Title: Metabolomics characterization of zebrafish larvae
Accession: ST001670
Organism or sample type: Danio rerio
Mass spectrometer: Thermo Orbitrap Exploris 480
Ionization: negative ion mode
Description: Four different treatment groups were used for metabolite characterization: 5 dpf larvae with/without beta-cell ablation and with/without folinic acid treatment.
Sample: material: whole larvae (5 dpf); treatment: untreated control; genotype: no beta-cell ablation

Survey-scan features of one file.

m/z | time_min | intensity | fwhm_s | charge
99.009 | 3.62 | 8.3e5 | 29 | -
254.991 | 3.62 | 8.2e5 | 33 | 1
238.996 | 3.63 | 3.7e6 | 31 | 1
253.012 | 3.63 | 3.3e6 | 31 | -
255.009 | 3.63 | 1.0e6 | 31 | -
362.101 | 3.65 | 9.7e5 | 19 | -
240.994 | 3.67 | 1.1e6 | 31 | 1
85.004 | 3.70 | 9.0e5 | 10 | -
556.318 | 3.71 | 2.9e6 | 14 | 1
436.283 | 3.71 | 1.2e6 | 12 | -
134.895 | 3.74 | 2.7e6 | 26 | -
220.084 | 3.75 | 8.8e6 | 30 | 1
256.061 | 3.75 | 1.5e6 | 25 | 1
558.334 | 3.77 | 2.8e6 | 8 | 1
93.009 | 3.80 | 1.0e6 | 7 | -
537.331 | 3.80 | 8.4e5 | 12 | 1
530.302 | 3.81 | 9.1e6 | 10 | 1
181.051 | 3.82 | 2.3e6 | 49 | 1
886.515 | 3.89 | 9.8e5 | 16 | 1
478.294 | 3.89 | 9.4e5 | 10 | 1
93.009 | 3.91 | 1.4e6 | 5 | -
218.068 | 3.92 | 1.6e6 | 33 | -
480.309 | 3.93 | 6.7e6 | 8 | 1
293.079 | 3.96 | 1.2e6 | 9 | 1
175.025 | 3.96 | 9.9e5 | 38 | -
252.088 | 3.97 | 1.1e7 | 10 | 1
222.077 | 3.97 | 1.0e7 | 36 | 1
340.104 | 3.97 | 5.8e6 | 56 | 1
292.069 | 3.97 | 2.3e6 | 30 | -
203.020 | 3.97 | 1.9e6 | 36 | 1
117.028 | 3.97 | 1.7e6 | 20 | -
288.064 | 3.97 | 1.1e6 | 9 | 1
376.080 | 3.97 | 8.8e5 | 29 | -
808.492 | 3.97 | 8.0e5 | 22 | 1
124.991 | 3.97 | 7.9e5 | 5 | -
452.278 | 3.98 | 2.8e6 | 8 | 1
241.119 | 4.00 | 9.0e5 | 26 | -
93.009 | 4.01 | 1.4e6 | 28 | -
85.004 | 4.14 | 1.2e6 | 14 | 1
835.511 | 4.31 | 9.4e5 | 23 | 1
834.507 | 4.35 | 1.7e6 | 28 | -
234.063 | 4.41 | 3.4e7 | 21 | 1
469.134 | 4.41 | 8.7e5 | 14 | 1
270.040 | 4.41 | 7.9e5 | 15 | 1
330.061 | 4.42 | 8.4e5 | 20 | -
93.009 | 4.44 | 1.1e6 | 3 | -
160.935 | 4.46 | 1.1e6 | 24 | -
294.084 | 4.47 | 4.8e7 | 29 | 1
589.176 | 4.47 | 1.3e6 | 20 | 1
529.155 | 4.47 | 1.2e6 | 17 | -
293.078 | 4.47 | 9.3e5 | 21 | -
85.004 | 4.49 | 1.7e6 | 16 | 1
145.963 | 4.55 | 2.4e6 | 182 | -
226.996 | 4.57 | 6.3e6 | 35 | 1
93.009 | 4.62 | 1.6e6 | 10 | -
346.046 | 4.64 | 7.6e5 | 10 | 1
110.976 | 4.65 | 9.4e5 | 3 | -
80.965 | 4.67 | 8.7e5 | 7 | -
110.976 | 4.68 | 9.2e5 | 3 | -
93.009 | 4.70 | 1.3e6 | 5 | -
85.004 | 4.77 | 1.1e6 | 16 | -
151.071 | 4.86 | 3.8e6 | 18 | -
131.035 | 4.99 | 1.4e6 | 13 | 1
280.105 | 4.99 | 8.4e5 | 27 | 1
93.009 | 5.08 | 1.6e6 | 21 | -
85.004 | 5.15 | 9.7e5 | 3 | -
85.004 | 5.22 | 1.0e6 | 3 | -
93.009 | 5.24 | 1.5e6 | 14 | -
135.031 | 5.25 | 9.0e6 | 20 | 1
144.036 | 5.25 | 3.8e6 | 11 | -
144.036 | 5.33 | 3.6e6 | 10 | -
294.084 | 5.36 | 1.3e7 | 24 | 1
93.009 | 5.39 | 1.3e6 | 5 | -
103.040 | 5.42 | 6.8e6 | 24 | 1
85.004 | 5.42 | 9.6e5 | 20 | -
93.009 | 5.44 | 1.2e6 | 3 | -
234.063 | 5.45 | 1.3e7 | 28 | 1
89.024 | 5.47 | 1.3e7 | 6 | 1
93.009 | 5.48 | 1.5e6 | 3 | -
531.171 | 5.49 | 1.3e6 | 21 | 1
243.062 | 5.49 | 1.2e6 | 23 | -
92.034 | 5.55 | 2.0e6 | 10 | -
89.024 | 5.56 | 1.6e7 | 22 | -
93.009 | 5.57 | 1.6e6 | 9 | 1
85.004 | 5.60 | 9.0e5 | 9 | -
236.079 | 5.62 | 7.0e7 | 24 | 1
821.545 | 5.62 | 1.1e6 | 41 | 1
237.076 | 5.62 | 9.6e5 | 25 | -
473.165 | 5.63 | 3.2e6 | 19 | 1
162.042 | 5.72 | 7.8e6 | 28 | 1
93.009 | 5.78 | 1.2e6 | 5 | -
186.052 | 5.79 | 1.8e6 | 18 | -
151.026 | 5.80 | 4.2e6 | 18 | 1
160.031 | 5.84 | 3.1e6 | 18 | -
187.098 | 5.88 | 5.3e6 | 12 | 1
183.016 | 5.89 | 2.8e6 | 16 | -
85.004 | 5.91 | 1.0e6 | 12 | -
93.009 | 5.95 | 1.7e6 | 26 | -
157.037 | 5.97 | 4.8e6 | 18 | -
89.024 | 5.98 | 5.1e6 | 4 | -
85.004 | 6.08 | 8.3e5 | 7 | -
847.560 | 6.10 | 1.3e6 | 45 | 1
850.560 | 6.12 | 7.7e5 | 25 | 1
234.063 | 6.16 | 5.1e6 | 3 | 1
294.084 | 6.16 | 3.6e6 | 3 | 1
502.157 | 6.18 | 2.5e6 | 5 | 1
254.080 | 6.18 | 1.7e6 | 5 | 1
218.103 | 6.20 | 4.3e7 | 4 | 1
228.131 | 6.20 | 1.3e7 | 4 | -
173.082 | 6.20 | 3.9e6 | 5 | 1
437.214 | 6.20 | 2.1e6 | 3 | 1
227.127 | 6.20 | 2.1e6 | 4 | -
447.241 | 6.20 | 1.1e6 | 3 | 1
85.004 | 6.20 | 9.5e5 | 13 | -
346.089 | 6.22 | 2.8e7 | 4 | 1
160.062 | 6.22 | 1.7e6 | 4 | 1
343.064 | 6.22 | 1.3e6 | 5 | -
132.012 | 6.22 | 1.1e6 | 6 | -
234.019 | 6.23 | 1.0e6 | 5 | 1
88.004 | 6.23 | 9.9e5 | 6 | -
102.020 | 6.23 | 8.3e5 | 4 | -
182.032 | 6.24 | 3.8e7 | 5 | 1
355.162 | 6.24 | 4.4e6 | 5 | 1
139.026 | 6.24 | 2.9e6 | 5 | 1
201.041 | 6.24 | 2.6e6 | 5 | 1
286.087 | 6.24 | 1.4e6 | 4 | 1
121.033 | 6.25 | 7.8e6 | 3 | -
173.009 | 6.25 | 5.1e6 | 7 | 1
129.019 | 6.25 | 1.0e6 | 7 | 1
179.029 | 6.25 | 8.8e5 | 6 | -
146.046 | 6.26 | 1.7e6 | 5 | 1
167.021 | 6.26 | 1.3e6 | 4 | 1
197.032 | 6.26 | 1.2e6 | 5 | -
93.009 | 6.26 | 9.7e5 | 3 | 1
400.115 | 6.27 | 1.3e6 | 5 | 1
89.024 | 6.29 | 9.8e5 | 6 | -
128.035 | 6.30 | 5.4e6 | 5 | 1
117.019 | 6.30 | 1.2e6 | 5 | -
720.897 | 6.30 | 8.7e5 | 4 | 2
196.064 | 6.31 | 1.0e6 | 6 | -
93.009 | 6.32 | 9.9e5 | 5 | -
76.040 | 6.32 | 8.9e5 | 4 | -
242.034 | 6.32 | 8.2e5 | 5 | 1
121.033 | 6.39 | 4.1e7 | 7 | 1
120.029 | 6.39 | 3.0e6 | 7 | -
117.019 | 6.39 | 1.8e6 | 9 | 1
76.040 | 6.39 | 1.3e6 | 5 | -
220.958 | 6.39 | 9.7e5 | 9 | -
226.099 | 6.39 | 9.6e5 | 3 | 1
265.055 | 6.39 | 8.3e5 | 7 | -
120.030 | 6.42 | 2.5e6 | 3 | -
76.040 | 6.44 | 1.1e6 | 5 | -
250.058 | 6.48 | 9.2e5 | 7 | -
226.996 | 6.49 | 3.0e6 | 14 | -
267.074 | 6.49 | 2.3e6 | 7 | 1
120.029 | 6.49 | 1.4e6 | 7 | -
228.993 | 6.49 | 9.8e5 | 17 | 1
175.025 | 6.50 | 1.2e7 | 10 | 1
272.090 | 6.50 | 1.5e6 | 7 | 1
208.986 | 6.50 | 9.1e5 | 10 | -
85.005 | 6.55 | 8.2e5 | 3 | -
150.042 | 6.56 | 7.6e6 | 6 | 1
85.004 | 6.60 | 1.2e6 | 5 | -
182.032 | 6.64 | 4.7e6 | 12 | 1
178.037 | 6.64 | 2.9e6 | 15 | -
203.083 | 6.67 | 1.1e7 | 7 | 1
236.079 | 6.68 | 1.3e7 | 7 | 1
192.053 | 6.68 | 9.8e5 | 7 | 1
201.041 | 6.68 | 8.9e5 | 16 | -
164.072 | 6.73 | 3.0e7 | 7 | 1
180.053 | 6.73 | 1.7e6 | 5 | 1
150.031 | 6.78 | 1.1e6 | 7 | -
101.024 | 6.78 | 8.7e5 | 7 | 1
130.087 | 6.79 | 1.7e7 | 6 | 1
145.014 | 6.79 | 3.2e6 | 7 | 1
131.091 | 6.79 | 1.2e6 | 6 | 1
165.005 | 6.84 | 1.1e7 | 5 | 1
335.049 | 6.84 | 9.5e6 | 7 | 1
166.013 | 6.84 | 1.0e6 | 8 | -
167.021 | 6.85 | 3.7e7 | 7 | 1
256.094 | 6.87 | 9.2e5 | 6 | 1
121.033 | 6.90 | 1.0e7 | 3 | -
282.084 | 6.90 | 1.8e6 | 5 | 1
287.101 | 6.90 | 1.2e6 | 5 | 1
85.004 | 6.92 | 1.9e6 | 28 | 1
121.033 | 6.93 | 1.6e7 | 4 | -
117.019 | 6.93 | 7.7e5 | 4 | 1
364.101 | 6.94 | 1.3e6 | 11 | 1
120.029 | 6.94 | 1.1e6 | 5 | -
164.058 | 6.94 | 1.1e6 | 7 | 1
209.080 | 6.97 | 1.0e6 | 6 | -
152.083 | 6.97 | 7.9e5 | 7 | 1
196.073 | 6.99 | 1.5e8 | 6 | 1
393.153 | 6.99 | 9.4e6 | 5 | 1
252.074 | 6.99 | 4.9e6 | 6 | 1
194.068 | 6.99 | 4.9e6 | 5 | 1
238.095 | 6.99 | 2.9e6 | 5 | 1
197.070 | 6.99 | 1.8e6 | 5 | -
154.062 | 6.99 | 1.6e6 | 5 | 1
148.044 | 7.02 | 7.7e6 | 7 | 1
